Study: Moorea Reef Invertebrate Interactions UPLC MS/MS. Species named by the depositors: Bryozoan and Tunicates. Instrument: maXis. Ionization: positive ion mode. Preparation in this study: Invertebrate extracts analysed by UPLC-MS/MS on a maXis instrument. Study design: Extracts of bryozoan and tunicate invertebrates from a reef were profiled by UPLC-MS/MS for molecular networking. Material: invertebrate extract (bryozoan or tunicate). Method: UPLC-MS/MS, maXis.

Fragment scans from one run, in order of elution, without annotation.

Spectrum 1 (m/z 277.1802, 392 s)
131.0825 47
133.0986 41
134.9407 55
135.9406 41
137.0560 41
149.0201 76
149.0379 47
198.9352 41
234.9510 100
236.1729 54

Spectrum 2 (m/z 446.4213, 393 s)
97.0562 27
136.9302 38
154.9472 48
286.1602 29
347.4239 29
381.7383 30
384.3796 41
385.3788 47
444.3964 32
446.4167 100

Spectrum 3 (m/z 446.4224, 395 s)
164.0289 34
188.0122 33
261.1476 34
284.2953 40
340.3528 66
358.2617 38
384.3810 100
385.3885 48
419.1734 35
446.4197 61

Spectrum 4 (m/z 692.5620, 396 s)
184.0731 100
185.0715 20
208.0575 13
290.0966 13
297.2880 25
315.2969 14
356.9040 16
392.9370 13
445.1617 15
451.3984 15

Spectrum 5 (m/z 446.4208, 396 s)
130.0280 30
144.9626 28
235.1269 28
338.2282 29
340.3559 47
384.3818 100
385.3814 59
442.9027 29
444.3957 37
446.4220 80

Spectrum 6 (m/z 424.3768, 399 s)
119.0785 36
158.9639 36
165.0266 33
227.0546 32
259.1332 32
277.0950 32
287.1908 35
294.2001 41
365.1351 32
424.3728 100

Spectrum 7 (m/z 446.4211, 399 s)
149.0938 34
209.9930 31
240.2283 31
298.1708 35
312.8720 34
340.3537 38
384.3840 100
401.1688 47
419.1819 44
446.4165 93

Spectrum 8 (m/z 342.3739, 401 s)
156.1729 16
172.1199 6
172.1695 6
174.1869 10
212.2344 16
219.9539 6
230.2470 26
286.3140 9
324.3664 10
342.3707 100

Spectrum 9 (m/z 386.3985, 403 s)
156.1723 28
170.1841 17
184.0770 13
212.2321 20
250.2554 15
290.8664 13
324.3259 28
324.3604 52
325.3643 18
386.3976 100

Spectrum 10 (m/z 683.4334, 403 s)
90.0077 17
258.1065 15
372.2999 21
473.7659 20
497.3388 16
510.3033 20
519.8820 16
604.5114 17
647.1723 24
683.4354 100

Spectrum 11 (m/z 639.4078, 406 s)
134.0918 10
159.9736 11
184.0709 14
228.0807 11
234.0213 10
251.1717 11
312.1793 10
363.2523 11
427.4274 11
639.4029 100

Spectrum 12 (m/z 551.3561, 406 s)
184.0740 24
256.2607 20
321.2110 13
357.0620 14
367.3146 13
474.3590 13
509.0817 16
510.1010 15
511.1032 12
551.3557 100

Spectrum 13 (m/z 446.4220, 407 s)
104.1125 7
132.1101 9
157.0265 8
284.2949 17
340.2765 7
384.3824 81
385.3885 33
386.3821 13
428.4185 8
446.4183 100

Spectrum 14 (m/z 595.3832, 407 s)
109.0962 12
120.0006 12
175.1208 12
192.0732 11
249.1805 11
308.2664 10
338.1445 12
357.1626 10
379.6584 11
595.3777 100

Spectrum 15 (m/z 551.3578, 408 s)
184.0687 16
220.9346 13
256.2593 19
322.2218 11
353.3175 11
493.0735 9
509.0868 10
511.2699 8
549.2509 10
551.3555 100

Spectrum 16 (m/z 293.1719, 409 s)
56.9143 50
141.0667 46
177.9722 49
180.9564 46
184.0733 100
198.9223 45
201.9155 42
222.9434 46
251.9040 44
270.3264 51

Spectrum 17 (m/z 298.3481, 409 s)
97.0601 76
108.9217 74
136.9329 100
145.0968 95
160.9259 74
172.9560 76
176.9838 63
214.9213 69
240.1216 81
275.9077 73

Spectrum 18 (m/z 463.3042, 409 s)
46.0686 13
113.1065 13
155.0091 13
235.1261 20
277.0619 12
294.3132 58
301.1524 13
312.3249 17
331.1078 12
463.2983 100

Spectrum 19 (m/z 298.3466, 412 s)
136.9295 22
147.0802 20
181.0502 22
192.9646 23
220.1047 23
229.0191 20
237.9170 24
250.9419 22
296.3330 20
298.3462 100

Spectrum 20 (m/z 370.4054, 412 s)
89.0799 11
123.1167 15
145.1041 12
202.2199 12
274.8386 12
275.0826 13
297.9719 15
324.3289 13
354.8916 16
370.4021 100

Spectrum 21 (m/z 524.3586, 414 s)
104.1049 12
169.0882 11
184.0695 24
199.0485 11
251.1433 13
320.9553 10
341.1703 12
391.8891 10
412.8168 10
524.3560 100

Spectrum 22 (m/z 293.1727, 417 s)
99.0453 38
118.9202 100
172.9482 41
176.1303 47
202.1275 34
218.8787 39
226.8389 41
228.9768 35
233.8997 45
257.1053 34

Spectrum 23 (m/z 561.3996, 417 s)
157.1037 12
241.9961 12
249.2119 13
281.0490 13
289.9343 13
368.2316 12
445.8087 13
497.2901 12
522.8477 13
561.4006 100

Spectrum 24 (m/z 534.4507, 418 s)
155.0637 39
214.0097 45
219.1714 77
245.7482 35
256.2635 89
448.2646 38
448.2961 38
473.3016 55
531.3871 46
534.4522 100

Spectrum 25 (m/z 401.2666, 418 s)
104.1064 55
166.7943 30
208.1754 32
320.1436 32
341.1779 95
342.1707 33
343.1924 51
361.2031 34
399.2563 62
399.3062 100

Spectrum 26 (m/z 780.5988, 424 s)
168.0864 4
184.0720 100
185.0753 21
208.0017 6
312.3553 5
333.2796 5
407.3177 7
579.5803 4
721.5135 5
780.5902 4

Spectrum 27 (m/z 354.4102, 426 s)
113.0831 16
121.1033 17
158.9839 16
173.1233 16
259.7097 16
285.1819 17
288.9325 16
313.1006 19
351.2117 24
354.4066 100

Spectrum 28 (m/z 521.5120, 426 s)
234.1064 64
377.2435 54
418.7908 69
424.9267 55
426.7860 53
431.5078 58
442.4861 100
445.8209 56
475.2606 63
484.8824 58

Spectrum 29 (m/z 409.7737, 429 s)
111.1163 43
121.0990 43
163.0447 41
184.0731 100
255.1146 43
276.1620 41
323.0968 52
371.1621 52
388.2398 40
396.2887 45

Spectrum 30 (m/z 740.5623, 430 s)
141.1634 16
164.0074 19
184.0731 100
185.0702 17
364.2648 19
388.2590 16
535.5159 25
700.7686 17
738.3580 18
740.5515 22

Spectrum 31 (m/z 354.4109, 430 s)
129.0567 93
137.0955 100
145.0152 83
172.9505 100
265.2325 78
282.9223 93
289.0202 93
307.0553 96
319.1794 80
321.1974 80

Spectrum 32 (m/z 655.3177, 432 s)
184.0844 38
222.1005 37
283.1063 43
323.1767 59
381.2560 40
421.9508 38
484.3347 38
543.1851 49
599.2495 100
655.3172 55

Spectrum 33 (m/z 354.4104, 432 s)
152.9530 18
155.1032 18
158.1848 20
186.2218 33
198.7790 20
212.9167 18
214.2628 23
215.9136 18
270.3118 20
354.4088 100

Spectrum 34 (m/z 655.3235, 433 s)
267.1232 89
313.1160 79
369.1762 87
374.2252 69
376.2467 88
415.1693 87
527.3018 79
599.2584 83
600.2684 100
637.3524 52

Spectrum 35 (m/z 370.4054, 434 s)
127.1320 6
174.1847 7
174.2043 6
202.2155 7
230.2430 9
254.2861 7
258.2800 12
285.1751 6
352.3911 18
370.4030 100

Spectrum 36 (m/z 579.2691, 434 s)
254.1465 31
302.2433 43
326.9082 31
413.2896 32
430.8181 31
446.3333 38
535.2653 100
536.2656 32
561.2584 32
579.2664 55

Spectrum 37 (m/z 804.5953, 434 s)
184.0743 100
374.3094 10
466.2625 10
618.3304 10
740.5489 14
743.4919 12
745.4603 13
745.5042 12
802.5740 14
804.5853 15

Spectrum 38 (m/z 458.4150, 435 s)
116.1086 25
321.0906 26
325.3069 52
359.1960 27
400.2806 27
415.2975 32
421.1915 25
421.2936 26
430.3121 26
458.4156 100

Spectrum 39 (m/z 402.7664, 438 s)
158.9990 12
161.1354 11
197.0612 11
260.1492 11
313.2802 16
317.2143 12
341.1774 100
342.1819 20
343.1926 30
359.1949 20

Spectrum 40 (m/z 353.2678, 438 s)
148.0465 100
186.2206 91
196.9049 94
208.9854 89
223.0503 81
273.9883 91
277.8637 93
283.1535 81
285.0074 89
324.9049 85

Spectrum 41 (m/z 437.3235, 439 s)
126.0224 60
270.2545 61
291.1174 100
367.1904 91
391.2595 64
397.1870 60
406.2882 67
415.8290 63
416.2996 75
429.1727 66

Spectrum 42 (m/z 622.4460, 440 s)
101.0626 16
148.1070 18
149.1373 16
212.1544 18
259.1905 100
261.1929 17
340.1626 17
364.2516 23
516.3507 18
547.1969 17

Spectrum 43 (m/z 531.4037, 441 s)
228.2324 100
229.2354 41
229.2729 10
278.2441 16
281.1491 11
320.1685 11
370.3185 11
400.0105 10
405.1946 10
531.3965 61

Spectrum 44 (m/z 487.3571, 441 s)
152.9533 15
236.1286 17
245.1343 17
256.2655 55
257.2653 19
312.3200 26
374.7832 18
419.1698 16
485.3954 16
487.3585 100

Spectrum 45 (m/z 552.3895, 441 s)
153.0910 18
184.0734 20
184.0977 22
276.1953 24
341.1796 22
376.2710 18
403.2564 20
536.5252 22
550.0761 21
552.3865 100

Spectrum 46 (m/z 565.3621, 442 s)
288.9630 6
313.2239 7
414.7710 7
422.3069 7
430.3189 7
452.7900 7
480.7657 7
549.3530 7
562.4827 13
565.3600 100

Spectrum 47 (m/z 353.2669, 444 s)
186.0185 53
186.2260 52
187.2167 55
214.2500 100
225.1313 51
238.1914 49
286.1870 63
299.1811 58
335.1479 57
344.2131 53

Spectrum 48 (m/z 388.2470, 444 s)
124.9984 33
155.0214 34
163.0192 32
176.1221 32
179.0323 30
193.0485 31
282.0222 31
329.2282 30
341.1772 100
342.1795 29

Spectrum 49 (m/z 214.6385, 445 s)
112.9944 26
131.0045 100
131.0235 24
136.0379 33
149.0135 15
154.9991 23
165.9834 19
173.1206 25
198.9951 20
212.9661 25

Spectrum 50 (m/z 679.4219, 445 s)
184.0695 7
347.1928 12
348.1853 11
350.2586 8
353.2660 100
354.2708 10
378.2755 10
505.7703 8
677.4879 8
679.4201 40

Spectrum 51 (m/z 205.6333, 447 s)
60.0842 33
98.9776 36
106.0738 31
112.9869 61
119.0219 29
131.0015 100
149.0100 30
164.9624 35
166.9610 34
180.9829 31

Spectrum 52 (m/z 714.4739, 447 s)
184.0723 34
185.0747 11
272.0685 15
339.2905 27
353.2659 87
354.2695 28
384.1917 100
385.1949 38
386.1451 11
389.2015 9

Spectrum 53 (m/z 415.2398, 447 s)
112.9899 16
135.0479 10
184.0687 13
295.1921 34
295.2685 11
296.1922 11
313.2057 68
331.2130 100
341.1814 13
343.1915 15

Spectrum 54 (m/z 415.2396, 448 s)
159.1241 18
185.7742 17
261.0926 18
295.1927 53
301.1449 17
313.2032 58
314.9046 16
315.7699 17
331.2146 100
332.2143 36

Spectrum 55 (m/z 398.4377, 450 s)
112.0343 10
147.1170 12
179.0535 10
193.0913 11
230.2479 12
231.2471 11
303.1781 13
341.1864 10
355.4248 11
398.4320 100

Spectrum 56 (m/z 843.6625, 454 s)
124.9995 22
184.0721 23
244.9947 24
284.3058 31
305.2667 20
348.7075 26
351.2116 22
690.7014 21
802.5004 22
843.6561 100

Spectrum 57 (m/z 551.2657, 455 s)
146.1048 24
184.0731 25
230.2424 26
343.9625 24
349.2799 25
400.1893 32
425.3533 29
504.9256 28
549.2516 45
551.2665 100

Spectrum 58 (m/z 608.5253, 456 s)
145.0992 6
268.1365 7
277.1810 6
278.2452 10
353.2646 100
354.2682 24
393.7774 6
415.7843 6
531.3178 6
591.2732 7

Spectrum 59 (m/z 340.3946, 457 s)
132.0633 11
193.0087 11
197.0976 10
204.1828 11
207.9516 11
250.0855 11
312.8193 10
313.2134 13
329.2105 11
340.3916 100

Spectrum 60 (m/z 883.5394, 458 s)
402.7665 8
451.3227 7
513.3405 8
552.9111 7
553.2563 100
554.2589 55
555.2604 7
555.2850 7
556.2555 10
628.5426 7
